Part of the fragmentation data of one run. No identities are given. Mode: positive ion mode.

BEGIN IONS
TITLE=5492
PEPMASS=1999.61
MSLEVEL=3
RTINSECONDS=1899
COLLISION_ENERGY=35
1874.718 24
1900.959 12
1901.920 27
1903.645 15
1905.552 37
1910.071 13
1934.833 8
1938.345 19
1956.009 7
1960.591 7
1965.932 10
1967.827 100
1971.542 10
1973.652 9
1978.431 18
1979.530 10
1980.411 36
1985.426 10
1991.127 11
1992.383 13
1994.086 7
1995.077 17
END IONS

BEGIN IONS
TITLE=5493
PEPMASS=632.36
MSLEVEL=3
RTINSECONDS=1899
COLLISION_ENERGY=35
262.388 7
305.034 7
379.302 34
398.608 21
421.686 7
422.344 14
463.527 8
468.430 20
480.126 9
486.330 11
503.291 21
518.206 37
550.521 7
551.825 27
597.432 6
599.673 45
603.549 40
607.813 100
610.602 18
614.360 14
615.296 13
617.100 33
END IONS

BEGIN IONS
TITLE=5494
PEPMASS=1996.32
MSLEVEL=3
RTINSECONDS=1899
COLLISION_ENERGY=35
1873.737 6
1922.070 8
1924.186 9
1928.679 7
1935.351 13
1941.809 9
1943.358 10
1951.913 28
1966.168 15
1967.083 6
1970.756 6
1978.243 6
1982.387 6
1983.069 20
1984.056 16
1985.262 100
1987.331 11
1988.518 79
1989.492 8
1990.155 6
1991.648 16
1992.573 6
END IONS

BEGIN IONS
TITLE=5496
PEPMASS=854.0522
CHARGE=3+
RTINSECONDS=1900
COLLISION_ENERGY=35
672.307 4
743.489 5
792.687 5
815.865 21
816.639 9
821.992 100
842.721 9
977.474 6
1820.240 5
1947.025 11
1950.116 7
1961.149 6
1963.262 5
1973.124 79
1979.158 8
1981.779 15
1990.604 4
1993.507 11
1994.382 7
1995.360 6
1996.074 9
END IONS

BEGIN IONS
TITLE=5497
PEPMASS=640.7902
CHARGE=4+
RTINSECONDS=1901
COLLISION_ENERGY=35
632.481 7
1915.256 5
1919.625 18
1927.196 7
1935.873 6
1938.592 100
1942.646 4
1955.755 11
1956.483 51
1957.695 4
1968.972 16
1969.682 4
1973.193 13
1978.397 11
1979.975 4
1984.762 56
1989.745 8
1991.089 12
1992.407 4
1994.534 6
1997.217 8
END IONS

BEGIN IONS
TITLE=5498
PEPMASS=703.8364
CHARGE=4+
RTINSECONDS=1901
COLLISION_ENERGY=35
1870.506 14
1892.768 44
1904.106 17
1913.237 12
1941.765 35
1942.571 98
1944.392 72
1947.609 38
1952.785 13
1953.897 11
1962.787 30
1965.084 100
1968.933 23
1972.417 16
1978.857 18
1982.203 13
1985.902 26
1988.198 15
1989.193 22
1992.927 25
1997.995 23
1999.781 18
END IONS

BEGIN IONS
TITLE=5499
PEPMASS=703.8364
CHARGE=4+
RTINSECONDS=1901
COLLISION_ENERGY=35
895.882 24
987.372 31
1843.216 14
1906.674 17
1911.489 15
1913.237 13
1938.014 10
1938.683 27
1951.070 16
1959.522 31
1963.916 9
1966.632 11
1970.852 16
1972.593 11
1974.774 35
1977.308 28
1980.022 42
1986.796 53
1991.670 9
1992.727 15
1996.323 50
1999.330 100
END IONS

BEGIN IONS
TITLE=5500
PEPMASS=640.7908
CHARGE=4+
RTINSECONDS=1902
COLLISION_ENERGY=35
528.983 8
562.476 8
599.590 5
607.834 10
612.035 11
627.917 17
632.384 51
977.554 5
1835.927 7
1870.325 7
1905.456 8
1923.981 5
1932.826 6
1963.631 16
1978.413 100
1980.031 5
1984.704 13
1987.835 38
1990.303 18
1992.438 11
1994.437 78
1997.916 27
END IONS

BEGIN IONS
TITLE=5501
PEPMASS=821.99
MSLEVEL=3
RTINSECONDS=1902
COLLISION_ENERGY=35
261.979 25
545.361 10
550.471 11
582.511 24
600.095 20
606.857 14
624.767 10
661.535 12
671.415 26
688.593 26
695.516 10
721.101 10
735.538 23
746.464 14
753.034 19
784.140 28
785.458 23
802.259 16
804.304 13
806.826 69
810.165 100
810.917 36
END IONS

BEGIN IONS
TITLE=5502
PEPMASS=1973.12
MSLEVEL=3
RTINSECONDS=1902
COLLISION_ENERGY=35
1762.326 19
1864.990 12
1888.719 46
1907.034 12
1923.003 17
1926.369 69
1938.062 13
1939.925 12
1941.787 95
1945.720 52
1946.366 69
1949.835 17
1952.651 16
1953.376 18
1955.689 70
1958.394 18
1959.766 37
1961.572 12
1966.107 13
1969.139 100
1969.849 29
1970.644 18
END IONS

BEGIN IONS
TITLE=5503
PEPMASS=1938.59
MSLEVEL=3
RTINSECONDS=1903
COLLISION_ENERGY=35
1766.615 6
1790.408 9
1792.577 5
1817.744 7
1844.871 6
1881.273 5
1896.524 5
1897.625 9
1899.052 24
1903.392 13
1906.196 9
1911.269 11
1913.327 31
1914.374 5
1919.886 6
1924.174 100
1927.796 7
1929.026 6
1930.412 28
1931.364 17
1932.698 7
END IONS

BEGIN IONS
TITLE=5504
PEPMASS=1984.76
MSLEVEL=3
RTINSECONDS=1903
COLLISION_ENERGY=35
1693.115 19
1856.434 22
1884.855 68
1893.835 11
1900.247 10
1910.624 10
1919.394 16
1924.263 12
1930.505 25
1936.326 76
1941.793 41
1943.958 18
1955.085 14
1956.032 100
1957.127 35
1965.132 26
1966.724 62
1971.732 18
1974.801 17
1980.548 10
1982.290 55
1983.221 44
END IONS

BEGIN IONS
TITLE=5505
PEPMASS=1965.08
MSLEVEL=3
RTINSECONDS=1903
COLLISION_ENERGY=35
1782.247 18
1808.757 49
1845.343 17
1873.296 15
1882.406 49
1883.011 30
1892.542 16
1897.676 62
1916.071 18
1917.787 17
1920.414 28
1923.458 38
1924.257 100
1933.603 21
1935.306 62
1936.925 42
1940.214 27
1947.790 40
1948.985 16
1951.735 25
1955.422 45
1958.459 34
END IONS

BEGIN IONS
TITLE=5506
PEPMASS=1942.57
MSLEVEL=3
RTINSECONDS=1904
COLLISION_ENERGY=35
1822.210 32
1838.388 12
1844.351 38
1857.488 20
1858.303 22
1880.477 100
1882.169 43
1896.282 45
1897.898 14
1900.868 18
1904.485 10
1909.668 14
1912.258 10
1914.874 10
1916.084 15
1921.571 11
1925.854 37
1928.175 22
1929.570 85
1939.154 81
1940.176 59
1940.934 36
END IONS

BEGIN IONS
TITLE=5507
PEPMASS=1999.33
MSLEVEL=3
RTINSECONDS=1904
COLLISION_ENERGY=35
1869.063 21
1882.187 10
1892.848 17
1922.036 7
1925.198 16
1929.655 5
1935.729 18
1941.926 20
1959.244 5
1966.605 100
1971.112 8
1979.912 13
1981.317 11
1983.933 6
1984.670 6
1986.593 7
1987.411 6
1988.423 14
1989.723 14
1990.469 10
1991.343 22
1996.071 24
END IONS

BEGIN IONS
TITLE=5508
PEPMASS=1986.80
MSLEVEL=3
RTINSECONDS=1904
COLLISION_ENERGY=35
1909.846 5
1919.736 5
1925.134 5
1944.005 14
1946.111 6
1954.487 5
1956.046 6
1962.571 19
1964.643 6
1965.512 66
1966.572 5
1967.593 100
1968.272 15
1969.972 5
1971.865 12
1975.127 7
1976.899 6
1983.072 12
END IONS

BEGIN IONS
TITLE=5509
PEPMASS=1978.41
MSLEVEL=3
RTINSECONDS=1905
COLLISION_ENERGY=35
1828.059 26
1898.039 13
1899.184 17
1903.590 6
1910.436 7
1912.943 6
1922.349 8
1927.130 20
1933.556 13
1936.880 41
1944.922 25
1947.740 21
1950.104 12
1950.889 16
1956.633 17
1958.791 20
1960.178 7
1961.456 7
1962.153 14
1964.806 9
1965.941 100
1968.721 87
END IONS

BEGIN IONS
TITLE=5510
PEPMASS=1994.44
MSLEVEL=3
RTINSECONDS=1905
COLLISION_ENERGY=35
1742.492 12
1813.621 10
1866.564 15
1912.382 19
1916.085 10
1921.541 15
1931.592 69
1933.047 15
1946.146 100
1953.252 20
1958.361 14
1960.587 13
1964.827 34
1969.976 87
1972.491 51
1975.344 11
1980.216 44
1982.667 43
1983.801 23
1985.315 18
1989.175 16
1992.102 51
END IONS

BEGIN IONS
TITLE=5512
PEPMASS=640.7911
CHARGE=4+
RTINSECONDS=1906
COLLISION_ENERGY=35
562.542 21
599.587 22
607.666 16
612.013 23
627.915 40
632.277 69
767.318 21
1939.093 24
1941.875 31
1956.686 22
1968.702 21
1970.299 53
1972.726 16
1973.827 17
1978.591 17
1981.709 68
1986.569 51
1987.475 100
1988.907 33
1993.239 17
1995.108 31
1999.960 79
END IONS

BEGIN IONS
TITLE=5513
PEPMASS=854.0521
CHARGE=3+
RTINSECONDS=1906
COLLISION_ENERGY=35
743.736 4
792.805 8
810.464 5
815.792 6
816.436 24
822.092 100
843.024 8
977.505 4
1150.946 5
1914.508 6
1934.419 5
1956.795 6
1961.236 9
1972.893 5
1975.254 4
1983.910 4
1996.281 11
1999.365 5
END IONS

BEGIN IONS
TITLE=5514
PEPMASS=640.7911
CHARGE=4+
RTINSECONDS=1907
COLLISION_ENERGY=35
528.840 17
562.494 27
599.420 17
605.711 14
612.200 18
628.144 57
632.404 100
1841.258 13
1846.719 12
1928.431 84
1961.390 29
1964.372 29
1965.151 15
1970.464 15
1972.272 14
1974.894 13
1978.191 14
1982.470 29
1991.112 11
1992.833 79
1995.042 14
1999.273 10
END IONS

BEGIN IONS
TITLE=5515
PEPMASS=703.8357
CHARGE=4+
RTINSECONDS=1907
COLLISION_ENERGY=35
895.600 17
896.422 19
943.934 18
987.412 39
1812.841 18
1896.363 22
1898.094 26
1900.831 20
1928.225 100
1936.474 30
1951.746 100
1952.651 46
1955.915 34
1959.963 45
1963.502 19
1964.568 38
1965.658 19
1972.153 34
1975.202 23
1981.765 45
1989.371 33
1999.294 42
END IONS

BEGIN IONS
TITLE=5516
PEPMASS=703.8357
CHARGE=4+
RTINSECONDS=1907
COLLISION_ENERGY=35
895.900 29
987.358 52
988.180 24
1933.426 24
1935.362 100
1936.414 57
1944.109 16
1953.753 19
1971.616 17
1976.878 16
1978.142 13
1981.110 19
1981.901 27
1982.957 88
1983.589 18
1984.706 21
1989.001 19
1992.411 30
1993.233 55
1995.193 32
1997.272 13
1999.684 27
END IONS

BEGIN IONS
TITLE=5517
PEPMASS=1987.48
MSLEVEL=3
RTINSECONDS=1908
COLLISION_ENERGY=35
1841.955 29
1882.089 23
1886.894 60
1904.182 45
1926.150 66
1936.607 24
1941.598 67
1944.206 23
1946.449 100
1947.478 23
1953.515 27
1960.842 22
1963.491 66
1968.656 28
1969.433 35
1971.454 57
1973.093 87
1975.778 44
1979.782 44
1982.125 61
1983.706 25
1985.037 86
END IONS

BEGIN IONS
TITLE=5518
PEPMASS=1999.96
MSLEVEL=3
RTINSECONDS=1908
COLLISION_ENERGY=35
1921.557 9
1934.319 12
1937.109 6
1938.524 6
1948.828 17
1951.871 8
1953.680 6
1962.253 6
1971.241 29
1972.174 11
1975.616 99
1978.082 10
1979.030 21
1981.976 100
1983.038 10
1984.017 6
1985.997 18
1989.345 6
1990.508 7
1991.644 26
1995.691 15
1997.256 7
END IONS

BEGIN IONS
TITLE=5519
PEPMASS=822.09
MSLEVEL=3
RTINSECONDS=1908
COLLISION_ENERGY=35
487.044 14
615.611 27
624.160 11
632.476 16
633.362 24
647.695 12
671.797 21
679.684 12
682.931 10
720.124 14
727.172 10
735.591 18
743.581 18
745.445 12
746.994 18
747.607 17
768.258 14
772.555 23
774.074 18
786.122 23
804.348 14
810.351 100
END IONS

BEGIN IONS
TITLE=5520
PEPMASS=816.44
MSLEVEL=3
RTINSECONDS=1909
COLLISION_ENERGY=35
262.276 18
353.232 33
478.521 56
560.558 42
601.536 32
606.348 71
615.479 33
632.339 37
647.635 17
670.783 43
672.591 46
679.459 38
727.343 100
735.358 71
737.995 41
768.002 44
786.801 36
792.868 50
798.225 30
798.978 23
800.683 47
804.956 94
END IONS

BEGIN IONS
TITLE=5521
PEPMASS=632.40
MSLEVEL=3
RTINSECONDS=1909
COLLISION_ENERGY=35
212.990 8
241.269 62
272.522 17
369.374 31
374.387 21
453.372 7
503.561 17
543.880 13
552.065 23
583.588 15
590.943 38
599.380 46
600.049 21
603.243 100
604.264 52
607.217 73
608.086 92
615.033 50
616.103 11
620.857 43
623.747 32
624.405 93
END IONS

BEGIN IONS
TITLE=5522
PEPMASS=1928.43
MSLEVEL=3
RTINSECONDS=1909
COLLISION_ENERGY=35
1857.441 14
1864.609 5
1866.732 7
1873.804 9
1885.716 10
1893.807 4
1905.636 6
1907.447 27
1914.425 13
1915.357 10
1918.692 100
1921.574 16
1922.781 25
1923.941 18
1925.321 45
1926.850 5
END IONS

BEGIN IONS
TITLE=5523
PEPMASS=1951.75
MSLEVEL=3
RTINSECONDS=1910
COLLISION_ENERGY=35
1768.030 21
1818.453 13
1857.432 18
1864.237 15
1867.087 42
1887.578 100
1890.761 13
1898.766 16
1900.849 19
1911.772 30
1919.166 95
1922.072 23
1923.183 53
1926.827 13
1927.651 83
1930.545 86
1934.468 26
1937.243 15
1939.182 13
1941.549 29
1949.460 71
1950.111 22
END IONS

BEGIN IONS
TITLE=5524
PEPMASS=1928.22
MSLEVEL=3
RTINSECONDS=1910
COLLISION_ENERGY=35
1566.762 17
1750.584 8
1760.307 11
1840.745 13
1853.134 10
1854.208 10
1870.654 42
1878.748 9
1883.435 33
1885.484 11
1900.281 42
1903.309 11
1904.939 100
1906.298 25
1907.173 16
1908.387 67
1912.535 19
1914.145 33
1914.999 68
1920.183 10
1922.033 19
1923.924 15
END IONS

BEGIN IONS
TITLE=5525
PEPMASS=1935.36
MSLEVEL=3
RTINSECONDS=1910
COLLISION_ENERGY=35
1724.574 13
1745.197 23
1786.188 31
1790.616 15
1824.331 38
1828.647 23
1843.246 11
1856.474 10
1861.134 38
1872.375 44
1875.587 19
1884.905 26
1900.510 23
1902.132 12
1902.956 17
1909.077 11
1912.505 34
1920.677 100
1922.444 65
1925.612 31
1926.723 11
1935.382 35
END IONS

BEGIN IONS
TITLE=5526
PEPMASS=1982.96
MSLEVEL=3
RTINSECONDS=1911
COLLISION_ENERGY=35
1886.514 8
1887.765 43
1897.172 38
1898.658 100
1904.948 11
1907.996 13
1917.551 13
1934.259 30
1940.805 23
1948.360 9
1952.154 9
1954.666 27
1958.384 11
1961.362 16
1962.443 10
1964.573 18
1968.244 8
1970.186 38
1974.583 14
1977.167 10
1978.413 20
1980.278 9
END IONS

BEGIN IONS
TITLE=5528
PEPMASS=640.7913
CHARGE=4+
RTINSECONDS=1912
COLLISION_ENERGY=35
562.510 22
607.860 17
612.135 28
627.981 59
632.289 37
805.602 21
1864.802 29
1909.891 21
1925.886 17
1928.371 29
1946.816 100
1956.430 26
1969.771 24
1972.368 20
1976.318 20
1980.117 19
1990.555 44
1991.704 24
1994.528 38
1995.404 35
1998.565 29
1999.915 26
END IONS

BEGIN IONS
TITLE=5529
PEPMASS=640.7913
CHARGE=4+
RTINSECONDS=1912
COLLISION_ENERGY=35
528.783 11
562.650 25
599.578 17
608.041 10
612.069 16
628.077 49
632.299 100
664.646 13
718.527 11
792.716 14
805.704 13
876.458 10
1953.804 19
1966.474 10
1967.605 18
1969.352 15
1979.385 10
1981.084 19
1981.984 12
1984.695 21
1987.343 58
1989.409 24
END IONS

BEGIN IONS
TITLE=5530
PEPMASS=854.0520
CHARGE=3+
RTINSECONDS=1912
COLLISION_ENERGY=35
816.146 25
816.855 9
822.091 100
842.414 6
1087.243 6
1894.758 15
1900.416 10
1944.118 58
1954.014 8
1965.098 7
1970.892 20
1973.877 9
1975.774 14
1976.603 8
1978.410 28
1980.473 13
1982.989 8
1985.387 62
1991.291 10
1992.795 6
1996.016 8
1999.474 6
END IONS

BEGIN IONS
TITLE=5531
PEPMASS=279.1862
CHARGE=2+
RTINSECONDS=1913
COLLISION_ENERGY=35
115.905 24
442.426 100
END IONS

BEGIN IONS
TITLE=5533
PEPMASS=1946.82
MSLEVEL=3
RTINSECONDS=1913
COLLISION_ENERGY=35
1770.193 6
1850.614 10
1856.766 17
1866.789 11
1868.282 16
1882.762 6
1886.182 10
1894.955 17
1896.228 5
1905.492 7
1907.920 58
1910.988 6
1915.475 68
1916.336 9
1918.056 10
1923.174 22
1927.853 12
1931.687 100
1932.385 7
1938.961 10
1941.552 7
1944.922 18
END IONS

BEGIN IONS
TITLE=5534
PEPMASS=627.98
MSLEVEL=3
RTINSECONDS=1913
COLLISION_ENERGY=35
244.230 12
507.022 28
542.933 15
551.524 44
598.300 18
603.681 100
611.299 6
616.828 8
619.443 12
END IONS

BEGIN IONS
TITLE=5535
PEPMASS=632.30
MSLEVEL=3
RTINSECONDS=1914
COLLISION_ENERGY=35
245.325 6
485.549 13
487.005 12
522.566 25
559.558 40
603.209 44
607.368 48
620.645 100
621.472 20
625.749 6
END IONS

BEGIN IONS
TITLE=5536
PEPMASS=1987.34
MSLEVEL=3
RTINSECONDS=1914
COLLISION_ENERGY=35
1851.306 9
1852.496 19
1867.578 17
1874.922 11
1890.402 21
1893.672 20
1896.980 10
1902.273 27
1913.970 9
1917.675 22
1939.531 24
1957.877 10
1964.580 8
1965.718 65
1968.055 19
1969.540 9
1973.765 13
1976.992 38
1977.850 100
1978.970 43
1982.659 17
1985.752 41
END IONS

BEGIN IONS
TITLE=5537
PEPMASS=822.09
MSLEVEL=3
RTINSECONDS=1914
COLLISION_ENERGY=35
259.235 16
368.250 11
369.414 24
483.621 15
543.493 42
612.379 32
617.663 36
628.526 51
652.890 39
662.869 100
671.128 24
674.011 17
680.670 55
726.500 28
744.431 50
747.669 29
804.955 49
810.267 64
END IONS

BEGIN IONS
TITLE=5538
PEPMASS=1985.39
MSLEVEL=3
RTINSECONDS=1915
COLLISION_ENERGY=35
1891.821 17
1912.050 22
1918.700 16
1924.434 20
1936.525 55
1939.485 28
1943.834 87
1947.031 15
1948.183 16
1955.955 33
1957.064 61
1958.660 17
1960.871 66
1961.610 64
1963.535 33
1971.251 14
1974.405 17
1975.791 100
1976.459 45
1978.099 20
1982.228 16
1982.979 21
END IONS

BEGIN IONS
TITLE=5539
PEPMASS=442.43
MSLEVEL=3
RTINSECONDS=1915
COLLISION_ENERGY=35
194.981 5
230.082 7
238.269 5
256.115 8
308.262 5
311.312 30
325.382 5
329.344 10
340.847 7
341.448 21
343.279 100
350.994 4
369.329 50
371.451 7
378.512 21
380.442 13
398.271 15
406.328 9
407.250 18
414.379 21
424.370 94
425.353 9
END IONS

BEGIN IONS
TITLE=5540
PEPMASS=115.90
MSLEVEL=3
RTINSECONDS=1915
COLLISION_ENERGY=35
69.918 100
END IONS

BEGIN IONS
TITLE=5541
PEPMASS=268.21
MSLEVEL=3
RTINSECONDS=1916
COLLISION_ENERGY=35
212.043 100
252.031 4
END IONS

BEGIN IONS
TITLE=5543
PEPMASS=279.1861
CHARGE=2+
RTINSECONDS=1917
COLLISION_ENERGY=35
115.975 17
442.314 100
END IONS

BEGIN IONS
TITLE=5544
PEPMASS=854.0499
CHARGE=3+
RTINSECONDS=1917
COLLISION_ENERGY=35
816.266 8
821.658 33
842.704 6
1882.627 6
1917.748 19
1925.447 32
1936.595 15
1944.899 23
1954.800 93
1956.926 10
1965.223 100
1969.057 8
1975.029 12
1979.024 33
1983.070 36
1984.750 9
1991.253 8
1992.435 7
1993.646 20
1995.119 7
1998.217 7
1999.617 57
END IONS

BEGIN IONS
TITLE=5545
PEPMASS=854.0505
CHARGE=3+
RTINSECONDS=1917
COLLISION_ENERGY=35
815.768 17
821.675 53
1912.255 17
1928.597 13
1947.325 14
1952.383 85
1958.326 59
1970.695 15
1971.367 26
1976.252 27
1977.078 67
1978.867 39
1983.751 17
1985.443 13
1986.424 19
1987.483 33
1991.051 14
1992.972 59
1993.785 84
1995.676 45
1996.600 18
1997.835 100
END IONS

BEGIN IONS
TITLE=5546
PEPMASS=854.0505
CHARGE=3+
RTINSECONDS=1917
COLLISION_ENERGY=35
816.154 18
821.884 100
1890.866 21
1906.090 26
1911.361 69
1918.654 23
1938.908 21
1943.600 57
1960.427 54
1961.533 18
1962.614 18
1965.051 13
1966.154 19
1973.699 34
1979.681 42
1981.083 27
1981.839 18
1983.270 29
1993.218 35
1997.026 62
1998.707 13
1999.649 42
END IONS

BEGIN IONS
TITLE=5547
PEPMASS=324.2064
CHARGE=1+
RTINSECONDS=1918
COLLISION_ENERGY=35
268.134 100
END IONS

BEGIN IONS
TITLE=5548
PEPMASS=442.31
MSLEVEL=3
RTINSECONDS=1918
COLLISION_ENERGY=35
230.086 11
238.353 8
311.320 13
329.395 8
341.293 21
343.263 100
351.389 9
369.279 76
371.284 5
378.435 33
380.237 16
398.457 16
406.335 11
407.296 24
414.443 9
424.348 78
END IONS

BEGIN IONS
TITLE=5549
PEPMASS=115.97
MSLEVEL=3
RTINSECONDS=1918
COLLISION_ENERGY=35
69.845 100
END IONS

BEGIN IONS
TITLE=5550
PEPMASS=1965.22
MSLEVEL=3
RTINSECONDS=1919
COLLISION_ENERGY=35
1871.037 13
1879.206 10
1902.439 6
1903.701 8
1912.200 17
1913.385 15
1917.693 9
1932.281 17
1934.677 73
1935.806 8
1937.002 7
1944.078 100
1944.876 19
1945.908 14
1947.322 28
1949.976 8
1951.388 7
1954.326 8
1955.278 14
1956.145 13
1959.173 25
1961.134 6
END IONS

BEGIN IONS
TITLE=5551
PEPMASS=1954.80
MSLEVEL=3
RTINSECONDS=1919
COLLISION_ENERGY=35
1820.548 13
1850.139 9
1873.192 39
1881.742 38
1906.351 18
1912.041 19
1912.883 23
1917.689 12
1926.106 24
1927.931 10
1930.781 57
1932.665 96
1939.105 10
1940.565 30
1942.781 100
1943.453 9
1945.080 15
1946.930 76
1947.741 35
1950.210 15
1952.473 13
1954.774 22
END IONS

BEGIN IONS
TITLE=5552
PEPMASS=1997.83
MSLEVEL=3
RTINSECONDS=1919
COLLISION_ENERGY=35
1898.852 42
1917.115 30
1919.366 30
1934.121 28
1936.471 25
1939.051 19
1942.601 20
1952.374 22
1953.331 22
1960.479 57
1973.567 22
1974.949 35
1977.721 46
1978.363 38
1980.954 37
1982.312 34
1982.980 18
1985.028 33
1986.911 68
1989.635 48
1992.483 100
1993.448 99
END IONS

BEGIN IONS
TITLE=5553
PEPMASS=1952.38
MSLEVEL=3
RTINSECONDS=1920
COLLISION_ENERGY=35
1618.253 7
1816.500 22
1831.301 6
1845.813 4
1889.145 18
1891.274 38
1899.452 35
1901.792 5
1906.148 5
1918.196 100
1920.857 6
1927.020 17
1930.157 6
1934.322 15
1935.519 27
1939.118 16
1940.573 4
1944.773 8
1948.927 41
END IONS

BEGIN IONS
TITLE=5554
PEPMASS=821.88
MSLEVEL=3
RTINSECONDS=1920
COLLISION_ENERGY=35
287.173 18
390.403 61
520.503 29
599.017 7
608.112 60
609.104 80
632.436 15
662.688 12
671.296 100
673.064 27
680.017 36
681.223 38
682.058 71
743.815 54
763.509 19
809.797 46
810.763 39
END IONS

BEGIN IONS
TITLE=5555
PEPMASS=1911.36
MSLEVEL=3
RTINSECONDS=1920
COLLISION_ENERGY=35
1721.614 34
1725.020 17
1760.054 16
1772.098 23
1802.997 26
1816.448 24
1862.590 44
1863.628 22
1864.289 40
1867.026 11
1868.018 26
1870.682 13
1871.583 29
1887.805 65
1892.412 15
1893.222 28
1894.047 65
1896.633 12
1897.558 44
1903.274 11
1905.159 100
1908.685 17
END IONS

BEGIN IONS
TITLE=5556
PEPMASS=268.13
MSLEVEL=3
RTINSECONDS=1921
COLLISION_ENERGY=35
212.074 100
252.095 4
END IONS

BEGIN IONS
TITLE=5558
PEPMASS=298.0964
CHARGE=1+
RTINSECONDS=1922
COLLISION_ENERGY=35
135.934 100
163.029 8
END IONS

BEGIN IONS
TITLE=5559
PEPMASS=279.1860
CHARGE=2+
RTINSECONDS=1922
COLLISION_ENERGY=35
115.928 22
204.951 4
442.396 100
END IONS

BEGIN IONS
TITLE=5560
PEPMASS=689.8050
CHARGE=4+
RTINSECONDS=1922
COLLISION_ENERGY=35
464.814 11
465.499 13
630.653 9
797.041 11
915.365 33
1926.312 22
1928.948 100
1946.663 13
1949.329 13
1960.793 36
1965.299 12
1968.171 10
1968.798 14
1978.643 14
1983.492 35
1984.212 15
1988.764 10
1989.450 10
1993.443 50
1995.434 16
1997.442 34
1999.076 37
END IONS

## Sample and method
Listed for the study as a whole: food metagenome, blank sample
MS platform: LTQ-FT (Thermo Fisher Scientific)
Sample: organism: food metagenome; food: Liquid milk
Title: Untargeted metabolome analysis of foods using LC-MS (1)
